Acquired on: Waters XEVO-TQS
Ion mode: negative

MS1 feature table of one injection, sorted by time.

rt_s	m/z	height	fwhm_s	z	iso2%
834	217.283	7.1e5	24	-	-
834	166.578	6.8e5	24	-	-
834	174.389	6.2e5	34	-	-
836	117.281	4.0e6	13	-	-
836	117.217	3.5e6	37	-	-
836	133.158	3.0e6	24	-	-
836	117.345	2.4e6	134	-	-
836	235.080	2.1e6	18	-	-
836	96.985	1.8e6	37	-	-
836	217.155	1.7e6	42	-	-
836	118.753	1.4e6	21	-	-
836	157.231	1.2e6	47	-	-
836	96.857	1.1e6	45	-	-
836	138.921	1.1e6	50	-	-
836	164.593	1.1e6	13	-	-
836	194.171	8.9e5	13	-	-
836	106.973	8.6e5	26	-	-
839	133.030	3.9e6	18	-	-
839	117.153	3.5e6	34	-	-
839	173.813	2.7e6	16	-	-
839	233.288	1.9e6	50	-	-
839	77.009	1.2e6	18	-	-
839	282.774	1.1e6	108	-	-
839	96.217	9.5e5	32	-	-
839	134.823	8.2e5	24	-	-
839	336.484	7.4e5	18	-	-
839	134.631	6.6e5	13	-	-
842	132.838	2.6e6	53	-	-
842	135.015	1.6e6	37	-	-
842	95.705	1.0e6	34	-	-
842	83.220	1.0e6	53	-	-
842	194.812	9.6e5	34	-	-
842	157.295	6.9e5	24	-	-
842	268.050	6.6e5	21	-	-
842	176.566	6.1e5	24	-	-
844	232.967	5.0e6	11	-	-
844	232.839	4.4e6	11	-	-
844	232.903	4.2e6	11	-	-
844	232.647	3.2e6	29	-	-
844	232.455	2.8e6	29	-	-
